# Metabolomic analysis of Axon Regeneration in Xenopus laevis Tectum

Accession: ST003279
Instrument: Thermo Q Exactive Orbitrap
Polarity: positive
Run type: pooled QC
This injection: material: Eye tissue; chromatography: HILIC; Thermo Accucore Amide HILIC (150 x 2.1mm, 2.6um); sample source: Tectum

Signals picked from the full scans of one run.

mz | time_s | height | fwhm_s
635.3645 | 158 | 6.7e4 | 23
83.0565 | 160 | 2.8e5 | 10
83.0676 | 160 | 1.0e5 | 13
92.9455 | 162 | 6.8e4 | 6
814.5320 | 162 | 6.6e4 | 5
83.0463 | 163 | 6.0e4 | 15
864.5503 | 164 | 8.8e4 | 22
210.1339 | 164 | 6.7e4 | 12
840.5423 | 165 | 1.0e5 | 29
772.5248 | 165 | 8.0e4 | 22
171.1487 | 165 | 6.3e4 | 31
137.0427 | 167 | 1.8e5 | 7
74.0605 | 168 | 5.6e4 | 21
377.3595 | 170 | 6.6e4 | 23
790.5357 | 171 | 7.7e5 | 22
748.5252 | 171 | 7.7e5 | 23
348.3248 | 171 | 6.6e5 | 5
776.5575 | 171 | 5.6e5 | 10
838.5348 | 171 | 5.6e5 | 24
138.0424 | 171 | 5.4e5 | 8
69.0453 | 171 | 5.0e5 | 4
340.3926 | 171 | 4.9e5 | 26
273.0833 | 171 | 4.8e5 | 19
312.3613 | 171 | 3.9e5 | 5
270.3145 | 171 | 3.8e5 | 15
812.5202 | 171 | 3.7e5 | 29
155.0752 | 171 | 3.5e5 | 23
159.0273 | 171 | 3.0e5 | 26
175.0012 | 171 | 2.6e5 | 4
828.5136 | 171 | 2.5e5 | 5
193.1330 | 171 | 2.1e5 | 25
284.3383 | 171 | 2.0e5 | 4
810.5042 | 171 | 1.9e5 | 28
200.0537 | 171 | 1.6e5 | 13
390.3352 | 171 | 1.4e5 | 14
282.1901 | 171 | 1.4e5 | 4
155.0689 | 171 | 1.3e5 | 18
330.1986 | 171 | 1.1e5 | 6
374.2612 | 171 | 1.1e5 | 4
358.2265 | 171 | 8.9e4 | 14
372.2420 | 171 | 8.9e4 | 8
815.5385 | 171 | 8.5e4 | 6
384.3458 | 171 | 8.0e4 | 5
92.9456 | 171 | 7.4e4 | 14
179.0688 | 171 | 6.6e4 | 18
332.3402 | 171 | 6.1e4 | 14
86.0591 | 171 | 5.5e4 | 19
300.3161 | 171 | 5.3e4 | 9
423.2735 | 172 | 1.5e5 | 5
722.5096 | 172 | 1.3e5 | 21
183.1001 | 172 | 1.1e5 | 8
727.5440 | 172 | 8.0e4 | 22
786.0044 | 172 | 7.7e4 | 8
210.1338 | 172 | 6.7e4 | 16
151.0961 | 172 | 5.2e4 | 10
789.5227 | 172 | 5.2e4 | 25
81.0463 | 173 | 9.4e4 | 18
119.1178 | 176 | 9.4e4 | 14
278.0664 | 177 | 6.9e4 | 9
409.1820 | 177 | 6.6e4 | 19
146.9799 | 177 | 5.7e4 | 5
240.1433 | 177 | 5.2e4 | 17
134.0808 | 178 | 6.7e4 | 6
736.4882 | 178 | 6.3e4 | 25
282.3147 | 179 | 6.6e5 | 6
342.3356 | 179 | 5.3e5 | 10
88.1124 | 179 | 5.1e5 | 10
105.1105 | 179 | 4.4e5 | 13
79.9901 | 179 | 3.4e5 | 13
312.2886 | 179 | 3.0e5 | 12
360.2884 | 179 | 2.6e5 | 10
296.2938 | 179 | 2.3e5 | 7
285.3270 | 179 | 2.2e5 | 5
340.3199 | 179 | 2.1e5 | 15
353.1441 | 179 | 2.0e5 | 4
368.3511 | 179 | 2.0e5 | 6
724.5257 | 179 | 1.8e5 | 19
272.2938 | 179 | 1.8e5 | 14
263.0880 | 179 | 1.8e5 | 19
217.1040 | 179 | 1.8e5 | 16
739.5080 | 179 | 1.7e5 | 24
91.0544 | 179 | 1.7e5 | 9
305.1559 | 179 | 1.6e5 | 7
330.3144 | 179 | 1.6e5 | 6
261.1300 | 179 | 1.5e5 | 12
334.2859 | 179 | 1.4e5 | 18
127.1228 | 179 | 1.4e5 | 24
272.2767 | 179 | 1.3e5 | 19
356.3147 | 179 | 1.3e5 | 20
302.2833 | 179 | 1.2e5 | 4
349.1821 | 179 | 1.1e5 | 9
234.2039 | 179 | 1.1e5 | 14
271.3181 | 179 | 1.0e5 | 14
414.3352 | 179 | 9.9e4 | 21
389.2996 | 179 | 9.8e4 | 14
277.1131 | 179 | 9.6e4 | 7
365.1560 | 179 | 8.9e4 | 19
319.2815 | 179 | 8.9e4 | 16
150.1273 | 179 | 6.2e4 | 15
394.3222 | 179 | 6.1e4 | 9
317.3233 | 179 | 5.9e4 | 5
138.0910 | 179 | 5.7e4 | 58
753.5605 | 180 | 1.0e5 | 29
786.5043 | 180 | 6.6e4 | 21
284.3218 | 181 | 2.8e5 | 24
83.0809 | 182 | 9.3e4 | 9
477.3083 | 182 | 8.8e4 | 13
258.2783 | 183 | 7.8e5 | 15
768.5522 | 183 | 7.2e5 | 15
314.3042 | 183 | 7.2e5 | 15
69.0453 | 183 | 7.0e5 | 20
228.2315 | 183 | 6.9e5 | 16
288.2887 | 183 | 6.8e5 | 15
156.1379 | 183 | 6.7e5 | 25
313.3202 | 183 | 6.4e5 | 19
233.2005 | 183 | 6.2e5 | 15
230.2471 | 183 | 5.9e5 | 16
182.1898 | 183 | 5.5e5 | 16
728.5567 | 183 | 5.3e5 | 16
285.2891 | 183 | 5.2e5 | 19
738.5045 | 183 | 4.6e5 | 19
700.5253 | 183 | 4.6e5 | 14
362.3040 | 183 | 4.3e5 | 12
318.2781 | 183 | 4.1e5 | 13
124.0868 | 183 | 3.8e5 | 17
236.1499 | 183 | 3.8e5 | 17
740.5208 | 183 | 3.6e5 | 19
166.0719 | 183 | 3.6e5 | 13
599.3881 | 183 | 3.4e5 | 14
916.5655 | 183 | 3.4e5 | 8
452.2660 | 183 | 3.3e5 | 13
872.5395 | 183 | 3.1e5 | 12
242.2834 | 183 | 3.1e5 | 14
316.3200 | 183 | 3.0e5 | 16
467.2998 | 183 | 2.9e5 | 8
338.2597 | 183 | 2.5e5 | 9
388.2404 | 183 | 2.5e5 | 10
270.2783 | 183 | 2.3e5 | 10
285.3270 | 183 | 2.3e5 | 7
752.5561 | 183 | 2.3e5 | 22
445.2867 | 183 | 2.2e5 | 12
762.5045 | 183 | 2.1e5 | 24
402.3565 | 183 | 2.0e5 | 10
462.3481 | 183 | 1.9e5 | 9
200.2367 | 183 | 1.9e5 | 15
702.5419 | 183 | 1.8e5 | 8
244.2627 | 183 | 1.7e5 | 7
430.3876 | 183 | 1.6e5 | 13
428.3720 | 183 | 1.6e5 | 9
314.3404 | 183 | 1.5e5 | 16
726.5414 | 183 | 1.5e5 | 21
654.3955 | 183 | 1.5e5 | 10
351.1998 | 183 | 1.4e5 | 9
432.2367 | 183 | 1.4e5 | 18
344.2419 | 183 | 1.4e5 | 10
214.2522 | 183 | 1.4e5 | 22
71.0820 | 183 | 1.3e5 | 15
195.0984 | 183 | 1.3e5 | 18
814.5357 | 183 | 1.2e5 | 24
368.2879 | 183 | 1.2e5 | 8
111.0553 | 183 | 1.2e5 | 19
274.2732 | 183 | 1.2e5 | 8
788.5200 | 183 | 1.1e5 | 25
332.2703 | 183 | 1.1e5 | 16
763.4893 | 183 | 1.1e5 | 8
564.3944 | 183 | 9.7e4 | 9
340.2567 | 183 | 9.2e4 | 20
88.0603 | 183 | 9.0e4 | 16
353.1846 | 183 | 8.8e4 | 13
635.3647 | 183 | 8.8e4 | 19
84.9457 | 183 | 8.2e4 | 21
746.5092 | 183 | 8.1e4 | 26
779.5753 | 183 | 8.0e4 | 7
226.1278 | 183 | 7.9e4 | 27
364.3197 | 183 | 7.8e4 | 15
242.2470 | 183 | 7.7e4 | 16
187.1436 | 183 | 7.4e4 | 17
295.0874 | 183 | 7.0e4 | 12
808.0175 | 183 | 6.9e4 | 20
140.1259 | 183 | 6.9e4 | 19
371.3255 | 183 | 6.5e4 | 34
698.5093 | 183 | 6.5e4 | 20
215.1248 | 183 | 6.5e4 | 16
742.4475 | 183 | 6.4e4 | 8
340.3563 | 183 | 6.2e4 | 13
212.2002 | 183 | 6.2e4 | 17
327.2995 | 183 | 6.1e4 | 25
336.2830 | 183 | 5.9e4 | 13
772.5243 | 183 | 5.8e4 | 5
168.0650 | 183 | 5.8e4 | 16
723.5124 | 183 | 5.6e4 | 26
334.2729 | 183 | 5.6e4 | 17
716.5197 | 183 | 5.6e4 | 16
408.2437 | 183 | 5.3e4 | 13
278.2318 | 185 | 5.3e4 | 12
231.2505 | 187 | 7.7e4 | 24
272.1846 | 188 | 7.7e5 | 15
348.2091 | 188 | 7.7e5 | 16
352.1812 | 188 | 2.5e5 | 16
250.1038 | 188 | 2.4e5 | 13
